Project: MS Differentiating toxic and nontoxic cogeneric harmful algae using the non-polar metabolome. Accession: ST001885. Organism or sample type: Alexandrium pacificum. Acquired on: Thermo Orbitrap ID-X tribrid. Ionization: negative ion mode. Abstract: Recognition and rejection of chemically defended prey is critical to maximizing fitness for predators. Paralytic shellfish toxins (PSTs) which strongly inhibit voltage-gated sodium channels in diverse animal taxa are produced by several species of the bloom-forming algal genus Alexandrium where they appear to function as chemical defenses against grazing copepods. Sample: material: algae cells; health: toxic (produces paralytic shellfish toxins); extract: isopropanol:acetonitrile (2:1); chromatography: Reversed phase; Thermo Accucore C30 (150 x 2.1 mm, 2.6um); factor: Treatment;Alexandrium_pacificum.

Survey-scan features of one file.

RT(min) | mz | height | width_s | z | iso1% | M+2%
2.55 | 812.492 | 1.2e5 | 2 | - | - | -
2.55 | 451.039 | 1.1e5 | 6 | - | - | -
2.55 | 480.415 | 1.0e5 | 6 | - | - | -
2.56 | 655.442 | 2.2e5 | 4 | 1 | 57 | -
2.56 | 609.377 | 1.7e5 | 3 | - | - | -
2.56 | 797.451 | 1.4e5 | 9 | - | - | -
2.56 | 427.235 | 1.1e5 | 2 | - | - | -
2.56 | 943.532 | 1.0e5 | 2 | - | - | -
2.56 | 685.432 | 7.0e5 | 4 | 1 | 42 | -
2.56 | 650.464 | 6.9e5 | 4 | 1 | 37 | -
2.56 | 949.517 | 2.8e5 | 4 | 1 | 48 | -
2.56 | 532.369 | 2.7e5 | 4 | - | - | -
2.56 | 613.385 | 1.8e5 | 6 | - | - | -
2.56 | 961.517 | 1.5e5 | 3 | 1 | 83 | -
2.56 | 647.453 | 1.2e5 | 9 | - | - | -
2.56 | 894.595 | 1.2e5 | 2 | - | - | -
2.56 | 810.446 | 1.2e5 | 3 | - | - | -
2.56 | 903.658 | 1.1e5 | 2 | 1 | 78 | -
2.57 | 609.400 | 4.4e5 | 3 | 1 | 39 | -
2.57 | 709.433 | 3.5e5 | 7 | - | - | -
2.57 | 882.559 | 2.8e5 | 4 | - | - | -
2.57 | 830.564 | 1.8e5 | 4 | - | - | -
2.57 | 669.437 | 1.6e5 | 4 | - | - | -
2.57 | 876.585 | 1.3e5 | 8 | - | - | -
2.57 | 783.436 | 1.2e5 | 3 | - | - | -
2.58 | 963.488 | 3.8e5 | 4 | 1 | 57 | -
2.58 | 681.412 | 1.7e5 | 2 | - | - | -
2.58 | 717.495 | 1.6e5 | 5 | - | - | -
2.58 | 1903.040 | 1.6e5 | 2 | - | - | -
2.58 | 661.447 | 1.0e5 | 3 | - | - | -
2.59 | 564.367 | 2.8e5 | 3 | - | - | -
2.59 | 868.507 | 1.5e5 | 3 | - | - | -
2.59 | 437.023 | 1.2e5 | 11 | - | - | -
2.60 | 590.427 | 4.6e5 | 3 | 1 | 39 | -
2.60 | 795.436 | 2.2e5 | 6 | - | - | -
2.60 | 792.473 | 1.8e5 | 2 | 1 | 60 | -
2.60 | 881.488 | 1.5e5 | 2 | - | - | -
2.60 | 883.562 | 1.5e5 | 3 | - | - | -
2.60 | 323.013 | 1.4e5 | 11 | - | - | -
2.60 | 615.365 | 1.1e5 | 3 | - | - | -
2.60 | 498.425 | 1.1e5 | 4 | - | - | -
2.61 | 639.447 | 2.0e5 | 7 | - | - | -
2.61 | 896.538 | 1.4e5 | 4 | - | - | -
2.61 | 405.017 | 1.4e5 | 4 | - | - | -
2.61 | 665.463 | 1.3e5 | 3 | - | - | -
2.62 | 499.322 | 4.6e5 | 3 | - | - | -
2.62 | 529.366 | 3.9e5 | 4 | - | - | -
2.62 | 156.981 | 3.4e5 | 10 | - | - | -
2.62 | 1112.923 | 3.4e5 | 6 | - | - | -
2.62 | 725.689 | 3.3e5 | 2 | - | - | -
2.62 | 477.344 | 3.1e5 | 3 | - | - | -
2.62 | 579.426 | 2.4e5 | 4 | - | - | -
2.62 | 718.467 | 2.1e5 | 3 | - | - | -
2.62 | 668.478 | 1.9e5 | 4 | - | - | -
2.62 | 654.450 | 1.5e5 | 3 | - | - | -
2.62 | 894.541 | 1.5e5 | 5 | - | - | -
2.62 | 483.442 | 1.3e5 | 6 | - | - | -
2.62 | 653.536 | 1.2e5 | 5 | - | - | -
2.63 | 439.391 | 7.1e5 | 3 | - | - | -
2.63 | 678.495 | 6.1e5 | 3 | 1 | 52 | -
2.63 | 869.575 | 5.2e5 | 6 | 1 | 46 | -
2.63 | 353.163 | 4.3e5 | 4 | - | - | -
2.63 | 1009.208 | 4.1e5 | 2 | - | - | -
2.63 | 653.463 | 4.0e5 | 3 | - | - | -
2.63 | 341.306 | 4.0e5 | 4 | - | - | -
2.63 | 837.483 | 4.0e5 | 3 | - | - | -
2.63 | 854.477 | 3.8e5 | 3 | - | - | -
2.63 | 567.462 | 3.7e5 | 11 | - | - | -
2.63 | 674.467 | 3.5e5 | 2 | - | - | -
2.63 | 594.395 | 3.5e5 | 3 | - | - | -
2.63 | 729.462 | 3.4e5 | 3 | 1 | 62 | -
2.63 | 402.334 | 3.4e5 | 2 | - | - | -
2.63 | 507.443 | 3.0e5 | 3 | - | - | -
2.63 | 439.380 | 2.9e5 | 3 | - | - | -
2.63 | 425.400 | 2.9e5 | 4 | - | - | -
2.63 | 479.375 | 2.8e5 | 3 | - | - | -
2.63 | 293.176 | 2.8e5 | 6 | - | - | -
2.63 | 705.459 | 2.6e5 | 9 | - | - | -
2.63 | 569.478 | 2.5e5 | 6 | - | - | -
2.63 | 707.474 | 2.5e5 | 6 | - | - | -
2.63 | 767.450 | 2.5e5 | 4 | - | - | -
2.63 | 685.407 | 2.5e5 | 4 | - | - | -
2.63 | 535.438 | 2.5e5 | 4 | - | - | -
2.63 | 677.440 | 2.3e5 | 6 | - | - | -
2.63 | 688.492 | 2.3e5 | 3 | - | - | -
2.63 | 581.478 | 2.3e5 | 6 | - | - | -
2.63 | 469.391 | 2.1e5 | 6 | - | - | -
2.63 | 509.349 | 2.0e5 | 4 | - | - | -
2.63 | 577.483 | 2.0e5 | 10 | - | - | -
2.63 | 661.468 | 1.9e5 | 3 | - | - | -
2.63 | 657.450 | 1.9e5 | 4 | 1 | 64 | -
2.63 | 637.505 | 1.8e5 | 8 | - | - | -
2.63 | 675.424 | 1.8e5 | 9 | - | - | -
2.63 | 367.285 | 1.7e5 | 4 | - | - | -
2.63 | 521.459 | 1.6e5 | 4 | - | - | -
2.63 | 259.002 | 1.6e5 | 10 | - | - | -
2.63 | 725.419 | 1.5e5 | 4 | - | - | -
2.63 | 887.514 | 1.4e5 | 4 | - | - | -
2.63 | 553.483 | 1.4e5 | 5 | - | - | -
2.63 | 695.510 | 1.4e5 | 8 | - | - | -
